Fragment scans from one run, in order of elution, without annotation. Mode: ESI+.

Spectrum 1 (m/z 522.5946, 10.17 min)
minor, 0-8%: 111.1157; 147.0667; 269.2629; 281.0480; 311.2961; 415.0379; 463.3066; 481.2859; 520.4881 | dominant, 33-100%: 522.5959

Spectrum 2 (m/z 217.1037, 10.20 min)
minor, 0-8%: 94.8968; 100.0740; 133.9276; 184.1003; 213.1421 | intermediate, 8-33%: 83.0841; 139.1452; 215.1227 | dominant, 33-100%: 157.1570; 217.1028

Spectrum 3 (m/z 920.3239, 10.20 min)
intermediate, 8-33%: 143.1243; 223.0628; 293.1425; 351.1292; 357.0675 | dominant, 33-100%: 281.0504; 341.0174; 355.0691; 371.1019; 425.1474

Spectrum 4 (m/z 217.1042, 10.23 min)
minor, 0-8%: 97.1026; 101.0968; 120.0948; 135.9154; 137.1278; 185.1162; 215.1250 | intermediate, 8-33%: 83.0849 | dominant, 33-100%: 157.1581; 217.1035

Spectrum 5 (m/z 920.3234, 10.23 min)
intermediate, 8-33%: 143.1244; 223.0633; 267.0357; 293.1419; 341.0161; 371.1013; 429.0900 | dominant, 33-100%: 281.0498; 355.0703; 425.1474

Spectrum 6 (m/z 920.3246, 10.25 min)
intermediate, 8-33%: 223.0642; 267.0344; 293.1413; 357.0683; 429.0885 | dominant, 33-100%: 281.0489; 341.0175; 355.0689; 371.1011; 425.1463

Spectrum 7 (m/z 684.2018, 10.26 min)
intermediate, 8-33%: 267.0017; 281.0481; 343.0180 | dominant, 33-100%: 147.0652; 207.0321; 221.0821; 341.0173; 342.0188; 355.0695; 429.0887

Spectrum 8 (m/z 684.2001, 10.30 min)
intermediate, 8-33%: 73.0450; 147.0652; 266.9988; 281.0499; 343.0162; 429.0854 | dominant, 33-100%: 207.0323; 221.0836; 341.0178; 355.0696

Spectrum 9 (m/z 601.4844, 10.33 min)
minor, 0-8%: 197.0101; 250.0800 | intermediate, 8-33%: 164.9846; 180.0001; 180.9979; 194.9947; 249.0787; 263.0939 | dominant, 33-100%: 179.0004; 601.4824

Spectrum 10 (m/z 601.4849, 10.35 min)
minor, 0-8%: 166.9826; 250.0794 | intermediate, 8-33%: 180.0007; 180.9977; 194.9957; 249.0789; 263.0944 | dominant, 33-100%: 164.9847; 179.0007; 601.4838

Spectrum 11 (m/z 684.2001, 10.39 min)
intermediate, 8-33%: 207.0311; 266.9997; 281.0505; 356.0693; 430.0903 | dominant, 33-100%: 147.0650; 221.0836; 341.0176; 355.0691; 429.0880

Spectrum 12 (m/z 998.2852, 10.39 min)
intermediate, 8-33%: 223.0626; 266.9979; 342.0189; 357.0665; 372.1005; 429.0872 | dominant, 33-100%: 281.0507; 341.0172; 355.0690; 371.1005

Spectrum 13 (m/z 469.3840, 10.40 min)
minor, 0-8%: 89.0601; 118.9963; 121.0132; 137.0081; 174.0465; 270.2406; 294.1845; 466.4854; 467.3663 | dominant, 33-100%: 469.3844

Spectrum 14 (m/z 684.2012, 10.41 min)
intermediate, 8-33%: 207.0310; 266.9982; 281.0500; 342.0175; 356.0701 | dominant, 33-100%: 147.0650; 221.0831; 341.0168; 355.0688; 429.0874

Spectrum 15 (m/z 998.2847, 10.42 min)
intermediate, 8-33%: 223.0627; 266.9984; 281.0497; 372.0997; 429.0881; 430.0864 | dominant, 33-100%: 341.0175; 355.0693; 356.0695; 371.1009

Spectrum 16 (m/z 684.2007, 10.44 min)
intermediate, 8-33%: 207.0314; 266.9982; 281.0506; 356.0681 | dominant, 33-100%: 147.0650; 221.0837; 341.0173; 342.0179; 355.0687; 429.0878

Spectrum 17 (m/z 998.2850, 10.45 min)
intermediate, 8-33%: 223.0630; 266.9983; 357.0667; 430.0867 | dominant, 33-100%: 281.0502; 341.0171; 355.0694; 356.0692; 371.1001; 429.0889

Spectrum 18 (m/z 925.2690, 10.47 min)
intermediate, 8-33%: 223.0629; 266.9986; 357.0672; 372.1013; 429.0865 | dominant, 33-100%: 281.0500; 341.0162; 355.0684; 356.0692; 371.0997

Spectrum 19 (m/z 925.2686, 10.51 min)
intermediate, 8-33%: 223.0630; 266.9978; 281.0503; 282.0512; 342.0178; 429.0869 | dominant, 33-100%: 341.0163; 355.0699; 356.0699; 371.1007

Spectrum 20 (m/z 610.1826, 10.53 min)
intermediate, 8-33%: 73.0454; 400.9841; 606.6896; 607.6952 | dominant, 33-100%: 147.0654; 221.0835; 266.9980; 281.0507; 355.0693; 356.0677

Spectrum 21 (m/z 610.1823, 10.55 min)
intermediate, 8-33%: 73.0459; 356.0693; 357.0663; 400.9833; 606.6902 | dominant, 33-100%: 147.0651; 221.0839; 266.9992; 281.0510; 355.0696

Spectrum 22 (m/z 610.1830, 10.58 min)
intermediate, 8-33%: 73.0455; 222.0844; 357.0669; 400.9839 | dominant, 33-100%: 147.0651; 221.0839; 266.9987; 281.0503; 355.0697; 356.0699

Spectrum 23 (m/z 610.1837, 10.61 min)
intermediate, 8-33%: 73.0459; 267.9995; 356.0707; 357.0678; 400.9846 | dominant, 33-100%: 147.0654; 221.0841; 266.9991; 281.0512; 355.0702

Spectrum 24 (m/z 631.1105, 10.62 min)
minor, 0-8%: 97.0987; 133.0862; 149.0439; 263.0956; 355.0798; 628.4078; 628.5763; 629.3729 | intermediate, 8-33%: 178.9992 | dominant, 33-100%: 631.1116

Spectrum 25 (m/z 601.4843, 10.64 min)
intermediate, 8-33%: 164.9846; 180.0011; 180.9973; 194.9952; 249.0790; 263.0941; 559.2942; 560.2975 | dominant, 33-100%: 179.0003; 601.4858

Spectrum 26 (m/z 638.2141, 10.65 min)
minor, 0-8%: 134.9903; 137.0084; 311.2900; 634.1111; 635.6305 | intermediate, 8-33%: 178.9995; 601.4875; 635.1147; 636.6454 | dominant, 33-100%: 102.1268

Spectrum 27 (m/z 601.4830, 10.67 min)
minor, 0-8%: 197.0104 | intermediate, 8-33%: 180.0009; 180.9977; 194.9953; 249.0788; 263.0943; 559.2937 | dominant, 33-100%: 164.9845; 179.0002; 601.4841

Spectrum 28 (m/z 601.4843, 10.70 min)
minor, 0-8%: 197.0113; 251.0739; 559.2943 | intermediate, 8-33%: 180.9976; 194.9956; 249.0780; 263.0933 | dominant, 33-100%: 164.9842; 179.0004; 601.4837

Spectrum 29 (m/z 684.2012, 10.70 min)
intermediate, 8-33%: 356.0707 | dominant, 33-100%: 147.0650; 207.0320; 221.0851; 266.9971; 281.0474; 341.0172; 342.0190; 355.0684; 429.0907

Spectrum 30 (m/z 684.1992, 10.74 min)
intermediate, 8-33%: 73.0457; 147.0647; 207.0305; 221.0833; 266.9984; 281.0515; 400.9850 | dominant, 33-100%: 341.0175; 355.0695; 429.0873

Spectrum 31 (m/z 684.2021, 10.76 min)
intermediate, 8-33%: 147.0655; 223.0631; 266.9988; 281.0505; 607.3825 | dominant, 33-100%: 207.0328; 221.0822; 341.0173; 355.0667; 429.0901

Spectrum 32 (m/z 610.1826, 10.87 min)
intermediate, 8-33%: 73.0458; 267.9996; 356.0696; 357.0672; 400.9844 | dominant, 33-100%: 147.0656; 221.0840; 266.9989; 281.0506; 355.0693

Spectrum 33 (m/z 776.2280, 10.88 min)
intermediate, 8-33%: 207.0324; 223.0645; 266.9990; 299.0606; 357.0688; 371.0993; 429.0907 | dominant, 33-100%: 281.0514; 341.0166; 355.0693

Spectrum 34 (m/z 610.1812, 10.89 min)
intermediate, 8-33%: 73.0459; 222.0830; 400.9851; 606.6913 | dominant, 33-100%: 147.0656; 221.0835; 266.9992; 281.0513; 355.0690; 356.0707

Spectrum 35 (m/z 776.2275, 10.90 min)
intermediate, 8-33%: 207.0314; 223.0632; 297.0800; 357.0652; 445.1186 | dominant, 33-100%: 266.9986; 281.0517; 341.0197; 355.0699; 371.0998

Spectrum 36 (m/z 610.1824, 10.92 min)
intermediate, 8-33%: 357.0667; 400.9832; 606.6906; 607.6939 | dominant, 33-100%: 147.0646; 221.0835; 266.9991; 281.0504; 355.0697; 356.0701

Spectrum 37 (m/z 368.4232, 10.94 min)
minor, 0-8%: 71.0871; 217.0116; 248.9953; 281.0544; 325.3334 | intermediate, 8-33%: 185.0405; 262.0815; 324.3267 | dominant, 33-100%: 294.0528; 368.4248

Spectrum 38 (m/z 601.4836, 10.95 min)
minor, 0-8%: 197.0096 | intermediate, 8-33%: 180.0003; 180.9984; 194.9949; 249.0793; 263.0935 | dominant, 33-100%: 164.9850; 179.0005; 601.4842

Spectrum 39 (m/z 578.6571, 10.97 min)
minor, 0-8%: 105.0670; 282.2798; 298.3410; 467.2373; 521.5859; 575.4093; 576.3760; 576.5477; 576.8826 | dominant, 33-100%: 578.6585

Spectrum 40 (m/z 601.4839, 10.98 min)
minor, 0-8%: 197.0091; 250.0800 | intermediate, 8-33%: 180.9985; 194.9955; 249.0790; 263.0952; 601.4847 | dominant, 33-100%: 164.9849; 179.0007

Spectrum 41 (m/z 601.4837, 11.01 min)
minor, 0-8%: 180.9983 | intermediate, 8-33%: 164.9851; 194.9960; 249.0787; 263.0941 | dominant, 33-100%: 179.0004; 601.4841

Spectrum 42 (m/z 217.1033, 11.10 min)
minor, 0-8%: 69.0674; 97.1026; 133.9301; 159.0831; 172.0731 | intermediate, 8-33%: 83.0835; 214.2542; 215.1263 | dominant, 33-100%: 157.1561; 217.1033

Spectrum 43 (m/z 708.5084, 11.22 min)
minor, 0-8%: 497.2711; 553.3409; 705.3719; 706.3848 | intermediate, 8-33%: 439.2041 | dominant, 33-100%: 495.2660; 551.3287; 552.3331; 607.3902; 663.4529

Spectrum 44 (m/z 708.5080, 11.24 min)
minor, 0-8%: 665.4643; 705.3807 | intermediate, 8-33%: 439.2025; 496.2701 | dominant, 33-100%: 495.2659; 551.3287; 552.3309; 607.3908; 663.4534; 664.4518

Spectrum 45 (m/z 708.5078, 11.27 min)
minor, 0-8%: 383.1392; 706.3899 | intermediate, 8-33%: 439.2027; 552.3300; 665.4600 | dominant, 33-100%: 495.2654; 496.2690; 551.3280; 607.3894; 663.4521

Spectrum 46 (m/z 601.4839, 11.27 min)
minor, 0-8%: 165.9832; 180.9973; 197.0086; 417.2685 | intermediate, 8-33%: 194.9954; 249.0776; 263.0941 | dominant, 33-100%: 164.9852; 179.0002; 601.4836

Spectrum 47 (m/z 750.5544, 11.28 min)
minor, 0-8%: 115.1136; 137.0965; 339.3199; 355.0733; 451.2229; 497.2739; 551.3191; 554.3702 | intermediate, 8-33%: 89.1149 | dominant, 33-100%: 88.1110

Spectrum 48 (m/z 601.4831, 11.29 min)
minor, 0-8%: 197.0101; 263.0942 | intermediate, 8-33%: 180.0010; 180.9975; 194.9959; 249.0795; 601.4837 | dominant, 33-100%: 164.9853; 179.0009

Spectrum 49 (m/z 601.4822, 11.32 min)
minor, 0-8%: 197.0100; 417.2653 | intermediate, 8-33%: 180.0013; 180.9977; 194.9963; 249.0785; 263.0954 | dominant, 33-100%: 164.9849; 179.0005; 601.4857

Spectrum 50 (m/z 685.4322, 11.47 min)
minor, 0-8%: 281.0464; 463.2687 | intermediate, 8-33%: 147.0652; 207.0328; 221.0894; 341.0166; 429.0817; 496.2658; 552.3304 | dominant, 33-100%: 685.4352

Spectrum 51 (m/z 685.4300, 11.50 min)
minor, 0-8%: 359.0263; 429.0873; 552.3255; 664.4667 | intermediate, 8-33%: 147.0660; 207.0299; 341.0145; 496.2650; 682.6385 | dominant, 33-100%: 685.4345

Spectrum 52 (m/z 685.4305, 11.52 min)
intermediate, 8-33%: 147.0640; 207.0280; 221.0870; 266.9969; 281.0498; 341.0181; 342.0198; 429.0859; 609.3992 | dominant, 33-100%: 685.4302

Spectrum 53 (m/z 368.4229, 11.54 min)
minor, 0-8%: 61.0847; 200.1977; 216.0002; 267.9944 | intermediate, 8-33%: 186.0463; 262.0802; 324.3222 | dominant, 33-100%: 185.0424; 294.0535; 368.4256

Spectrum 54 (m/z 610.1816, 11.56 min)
intermediate, 8-33%: 147.0642; 221.0830; 266.9987; 281.0537; 310.3112; 356.0625; 607.5192 | dominant, 33-100%: 355.0699; 606.6886; 607.6928

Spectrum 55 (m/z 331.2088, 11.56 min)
minor, 0-8%: 121.0118; 187.2235; 328.2958 | intermediate, 8-33%: 91.0556; 219.9907; 240.2693; 268.2998; 298.2544; 329.2356 | dominant, 33-100%: 331.2090

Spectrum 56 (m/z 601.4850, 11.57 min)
minor, 0-8%: 165.9844 | intermediate, 8-33%: 180.9976; 194.9959; 249.0786; 263.0940; 601.4840 | dominant, 33-100%: 164.9852; 179.0006

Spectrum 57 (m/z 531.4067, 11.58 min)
intermediate, 8-33%: 180.9974; 194.0178; 195.0148; 282.2768; 318.7897; 363.7868; 529.2736 | dominant, 33-100%: 179.0002; 193.0162; 531.4053

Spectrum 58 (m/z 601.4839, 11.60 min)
minor, 0-8%: 166.9821; 197.0104 | intermediate, 8-33%: 180.0006; 180.9981; 194.9956; 249.0784; 263.0941 | dominant, 33-100%: 164.9846; 179.0005; 601.4833

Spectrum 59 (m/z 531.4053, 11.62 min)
minor, 0-8%: 209.0123; 211.0251; 528.5526; 529.2810 | intermediate, 8-33%: 282.2778; 318.7929; 408.7877 | dominant, 33-100%: 179.0006; 193.0157; 531.4042

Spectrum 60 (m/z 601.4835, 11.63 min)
minor, 0-8%: 250.0814; 281.1038 | intermediate, 8-33%: 179.9996; 180.9974; 194.9948; 249.0796; 263.0948 | dominant, 33-100%: 164.9849; 179.0002; 601.4838

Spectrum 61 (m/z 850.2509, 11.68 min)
intermediate, 8-33%: 223.0620; 266.9989; 371.1016; 372.1014; 429.0885; 445.1204 | dominant, 33-100%: 281.0504; 341.0172; 355.0706; 356.0685

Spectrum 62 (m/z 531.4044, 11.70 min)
minor, 0-8%: 363.7961; 453.7809 | intermediate, 8-33%: 195.0133; 209.0121; 211.0260; 282.2798; 529.2800 | dominant, 33-100%: 179.0010; 193.0151; 531.4083

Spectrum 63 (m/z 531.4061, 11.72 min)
minor, 0-8%: 197.0143 | intermediate, 8-33%: 194.0165; 209.0090; 282.2793; 318.7927; 363.7863; 408.7867; 531.4074 | dominant, 33-100%: 179.0003; 193.0160

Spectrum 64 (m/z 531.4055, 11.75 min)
minor, 0-8%: 361.7963 | intermediate, 8-33%: 180.0005; 195.0117; 209.0106; 211.0252; 281.0502; 282.2787 | dominant, 33-100%: 179.0000; 193.0160; 531.4056

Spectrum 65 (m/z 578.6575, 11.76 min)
minor, 0-8%: 133.0840; 283.2643; 299.3036; 324.2915; 326.3769; 341.3136; 575.5382; 576.3777; 576.8916 | dominant, 33-100%: 578.6576

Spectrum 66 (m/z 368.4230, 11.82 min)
minor, 0-8%: 69.0716; 217.0130; 261.0719; 262.0792; 324.3279; 325.3315; 365.1904 | dominant, 33-100%: 185.0409; 294.0531; 368.4253

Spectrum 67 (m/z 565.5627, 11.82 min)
intermediate, 8-33%: 105.0696; 283.2819; 299.3078; 327.3382; 563.3823; 563.5274; 565.5672 | dominant, 33-100%: 281.2961; 282.2788; 310.3109

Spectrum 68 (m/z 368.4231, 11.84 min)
minor, 0-8%: 152.0649; 217.0143; 269.2587; 325.3284; 365.1704 | intermediate, 8-33%: 185.0418; 262.0801; 324.3261 | dominant, 33-100%: 294.0529; 368.4244

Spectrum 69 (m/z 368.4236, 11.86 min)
minor, 0-8%: 217.0130; 260.0625; 267.0003; 268.2604; 325.3276 | intermediate, 8-33%: 262.0825; 324.3238 | dominant, 33-100%: 185.0420; 294.0519; 368.4244

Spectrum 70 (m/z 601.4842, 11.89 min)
minor, 0-8%: 165.9863; 250.0808 | intermediate, 8-33%: 180.0007; 180.9965; 194.9956; 249.0786; 263.0940 | dominant, 33-100%: 164.9848; 179.0008; 601.4858

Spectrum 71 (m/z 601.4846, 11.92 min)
minor, 0-8%: 165.9839; 194.9956; 197.0098 | intermediate, 8-33%: 164.9844; 180.0006; 180.9987; 249.0787; 263.0942 | dominant, 33-100%: 179.0003; 601.4843

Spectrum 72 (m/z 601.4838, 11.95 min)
minor, 0-8%: 165.9856; 197.0098; 417.2669 | intermediate, 8-33%: 164.9848; 180.9981; 194.9946; 249.0790; 263.0942 | dominant, 33-100%: 179.0003; 601.4837

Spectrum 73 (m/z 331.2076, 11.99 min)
intermediate, 8-33%: 91.0526; 104.9839; 118.9933; 139.1102; 204.9740; 240.2675; 268.2971; 298.2546; 329.1920 | dominant, 33-100%: 331.2086

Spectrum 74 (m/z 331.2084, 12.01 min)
minor, 0-8%: 170.0408; 248.1238 | intermediate, 8-33%: 91.0550; 104.0657; 121.0131; 206.9682; 240.2679; 298.2607; 329.1925 | dominant, 33-100%: 331.2077

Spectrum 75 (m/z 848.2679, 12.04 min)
intermediate, 8-33%: 147.0649; 223.0631; 266.9990; 356.0703; 357.0695; 371.1003; 429.0890 | dominant, 33-100%: 281.0516; 341.0163; 355.0695

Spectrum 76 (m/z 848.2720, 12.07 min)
intermediate, 8-33%: 207.0326; 223.0628; 266.9999; 357.0670; 371.1000; 429.0880 | dominant, 33-100%: 281.0517; 341.0190; 355.0689; 356.0694

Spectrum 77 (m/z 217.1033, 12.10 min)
minor, 0-8%: 99.0418; 106.0630; 114.1308; 137.1422; 139.1435 | intermediate, 8-33%: 83.0844; 133.9285; 157.1573; 215.0880 | dominant, 33-100%: 217.1044

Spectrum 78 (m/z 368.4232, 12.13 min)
minor, 0-8%: 116.0705; 133.1042; 184.0311; 262.0772; 266.9962; 324.3252; 325.3289 | intermediate, 8-33%: 185.0416 | dominant, 33-100%: 294.0529; 368.4243

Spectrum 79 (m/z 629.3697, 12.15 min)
minor, 0-8%: 73.0454; 281.0538; 355.0673; 468.2398; 507.2888; 608.3925; 627.1699; 627.6636 | intermediate, 8-33%: 538.3161 | dominant, 33-100%: 629.3731

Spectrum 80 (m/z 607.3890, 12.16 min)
intermediate, 8-33%: 180.9987; 281.0507; 327.0773; 538.3129; 603.4849; 604.4952; 607.3885 | dominant, 33-100%: 397.1537; 467.2342; 537.3115

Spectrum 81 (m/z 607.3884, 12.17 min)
intermediate, 8-33%: 179.0006; 180.9997; 327.0758; 355.0688; 603.4848; 607.3805 | dominant, 33-100%: 397.1574; 467.2341; 537.3134; 538.3167

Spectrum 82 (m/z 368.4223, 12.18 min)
minor, 0-8%: 83.0854; 116.1059; 184.0324; 325.3309 | intermediate, 8-33%: 217.0118; 261.0731; 324.3245 | dominant, 33-100%: 185.0408; 294.0540; 368.4235

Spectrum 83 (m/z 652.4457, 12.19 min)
minor, 0-8%: 153.1610; 296.3357; 649.6481 | intermediate, 8-33%: 264.2696; 397.1578; 467.2313; 608.3942; 650.6545 | dominant, 33-100%: 537.3126; 607.3924

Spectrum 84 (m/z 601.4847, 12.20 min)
minor, 0-8%: 166.9818; 417.2658; 537.3137 | intermediate, 8-33%: 180.9967; 194.9955; 249.0777; 263.0955 | dominant, 33-100%: 164.9851; 179.0003; 601.4833

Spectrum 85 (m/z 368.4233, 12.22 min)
minor, 0-8%: 88.0742; 184.0350; 186.0428; 266.9974; 282.0493 | intermediate, 8-33%: 262.0825; 324.3254 | dominant, 33-100%: 185.0419; 294.0531; 368.4242

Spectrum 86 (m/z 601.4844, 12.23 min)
minor, 0-8%: 537.3082 | intermediate, 8-33%: 180.0008; 180.9980; 194.9957; 197.0110; 249.0787; 263.0933 | dominant, 33-100%: 164.9848; 179.0004; 601.4855

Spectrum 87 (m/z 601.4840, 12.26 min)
minor, 0-8%: 165.9854; 166.9825; 197.0103 | intermediate, 8-33%: 180.0001; 194.9953; 249.0794; 263.0948 | dominant, 33-100%: 164.9848; 179.0005; 601.4857

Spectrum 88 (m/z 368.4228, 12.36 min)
minor, 0-8%: 121.0680; 186.0459; 217.0124; 262.0850; 267.0004 | intermediate, 8-33%: 185.0419; 295.0575; 324.3228 | dominant, 33-100%: 294.0518; 368.4248

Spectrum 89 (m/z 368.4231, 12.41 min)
minor, 0-8%: 73.0464; 123.0386; 207.0347; 217.0118; 262.0790; 325.3303 | intermediate, 8-33%: 185.0405; 324.3258 | dominant, 33-100%: 294.0523; 368.4234

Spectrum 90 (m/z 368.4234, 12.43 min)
minor, 0-8%: 152.0621; 165.0867; 184.0342; 217.0169; 262.0826; 324.3270; 325.3321 | intermediate, 8-33%: 185.0405 | dominant, 33-100%: 294.0524; 368.4240

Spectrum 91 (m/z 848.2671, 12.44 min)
intermediate, 8-33%: 147.0661; 223.0632; 371.0988; 372.1023; 429.0881 | dominant, 33-100%: 266.9973; 281.0501; 341.0178; 355.0684; 356.0711

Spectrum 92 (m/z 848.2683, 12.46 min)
intermediate, 8-33%: 207.0318; 223.0632; 357.0681; 371.1006; 429.0869; 445.1209 | dominant, 33-100%: 266.9991; 281.0508; 341.0171; 355.0693

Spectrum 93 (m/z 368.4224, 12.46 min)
minor, 0-8%: 217.0132; 268.0036; 296.0511; 365.1407 | intermediate, 8-33%: 185.0420; 261.0711; 295.0562; 324.3262 | dominant, 33-100%: 294.0538; 368.4246

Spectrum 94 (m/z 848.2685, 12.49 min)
intermediate, 8-33%: 223.0632; 266.9993; 281.0516; 343.0158; 357.0700; 371.1014; 429.0869; 445.1178 | dominant, 33-100%: 341.0178; 355.0698

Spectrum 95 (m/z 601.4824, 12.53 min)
minor, 0-8%: 598.6241; 599.5378 | intermediate, 8-33%: 180.9975; 194.9956; 249.0761; 263.0918; 560.2941 | dominant, 33-100%: 164.9848; 179.0002; 601.4808

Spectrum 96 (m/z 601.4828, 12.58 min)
minor, 0-8%: 182.0013; 194.9962; 197.0113; 263.0933; 417.2655; 559.2943 | intermediate, 8-33%: 249.0785 | dominant, 33-100%: 164.9843; 178.9997; 601.4849

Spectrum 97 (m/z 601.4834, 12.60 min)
minor, 0-8%: 166.9843; 197.0108; 559.2973 | intermediate, 8-33%: 180.9956; 194.9951; 249.0796; 263.0937 | dominant, 33-100%: 164.9852; 179.0002; 601.4850

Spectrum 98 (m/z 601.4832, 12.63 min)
minor, 0-8%: 166.9830; 197.0102; 417.2593; 598.9026 | intermediate, 8-33%: 194.9951; 249.0772; 263.0952 | dominant, 33-100%: 164.9846; 179.0005; 601.4855

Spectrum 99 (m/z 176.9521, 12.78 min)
minor, 0-8%: 108.9621; 138.1007; 172.1203 | intermediate, 8-33%: 57.9321; 84.9354; 98.8946; 126.9666; 133.9283 | dominant, 33-100%: 92.9030; 94.8986

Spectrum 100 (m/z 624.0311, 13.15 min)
minor, 0-8%: 477.9876; 558.0156 | intermediate, 8-33%: 540.0048 | dominant, 33-100%: 622.0293

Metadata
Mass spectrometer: impact
Run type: standard
Material: Pseudomonas aeruginosa secondary metabolite standards (PA mix)
Title: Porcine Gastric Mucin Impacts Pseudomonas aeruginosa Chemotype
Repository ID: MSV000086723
